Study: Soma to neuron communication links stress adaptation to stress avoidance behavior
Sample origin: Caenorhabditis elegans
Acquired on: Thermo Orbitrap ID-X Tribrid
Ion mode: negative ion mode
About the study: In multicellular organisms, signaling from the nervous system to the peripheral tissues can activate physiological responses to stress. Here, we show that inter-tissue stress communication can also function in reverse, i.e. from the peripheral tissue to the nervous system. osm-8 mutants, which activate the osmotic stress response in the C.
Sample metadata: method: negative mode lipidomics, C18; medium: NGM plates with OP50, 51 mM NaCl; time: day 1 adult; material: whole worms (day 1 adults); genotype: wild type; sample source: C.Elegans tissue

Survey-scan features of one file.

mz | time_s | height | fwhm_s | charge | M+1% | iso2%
465.234 | 969 | 6.9e4 | 39 | - | - | -
349.150 | 969 | 6.2e4 | 38 | - | - | -
353.306 | 969 | 5.3e4 | 30 | - | - | -
796.547 | 971 | 2.4e5 | 8 | 1 | 48 | -
435.223 | 971 | 1.6e5 | 210 | - | - | -
836.578 | 971 | 1.6e5 | 6 | 1 | 42 | -
537.488 | 971 | 1.5e5 | 6 | 1 | 34 | -
417.322 | 971 | 9.0e4 | 204 | - | - | -
845.611 | 971 | 8.1e4 | 9 | - | - | -
547.312 | 971 | 7.8e4 | 46 | - | - | -
561.291 | 971 | 7.4e4 | 20 | - | - | -
864.644 | 971 | 6.7e4 | 9 | - | - | -
335.171 | 971 | 6.7e4 | 109 | - | - | -
441.285 | 971 | 5.9e4 | 35 | - | - | -
687.520 | 972 | 3.6e5 | 8 | - | - | -
763.551 | 972 | 2.9e5 | 6 | - | - | -
686.594 | 972 | 2.5e5 | 6 | - | - | -
684.520 | 972 | 2.3e5 | 6 | 1 | 46 | -
726.625 | 972 | 1.7e5 | 6 | - | - | -
898.653 | 972 | 1.7e5 | 12 | 1 | 54 | -
353.197 | 972 | 8.1e4 | 144 | - | - | -
535.312 | 972 | 6.6e4 | 32 | - | - | -
391.233 | 972 | 5.9e4 | 36 | - | - | -
441.322 | 972 | 5.5e4 | 30 | - | - | -
799.565 | 972 | 5.3e4 | 9 | - | - | -
782.570 | 974 | 3.8e5 | 8 | - | - | -
677.491 | 974 | 2.9e5 | 8 | 1 | 46 | -
298.247 | 974 | 1.0e5 | 26 | - | - | -
455.228 | 974 | 5.4e4 | 77 | - | - | -
852.572 | 976 | 2.7e5 | 9 | 1 | 45 | -
822.562 | 976 | 2.0e5 | 6 | 1 | 36 | -
811.594 | 976 | 1.6e5 | 6 | - | - | -
957.702 | 976 | 8.2e4 | 12 | - | - | -
505.229 | 976 | 6.8e4 | 56 | - | - | -
870.664 | 976 | 6.5e4 | 17 | - | - | -
559.349 | 976 | 5.1e4 | 11 | - | - | -
716.603 | 977 | 1.8e5 | 9 | - | - | -
949.685 | 977 | 1.2e5 | 6 | - | - | -
355.140 | 977 | 7.0e4 | 27 | - | - | -
371.244 | 977 | 6.6e4 | 18 | - | - | -
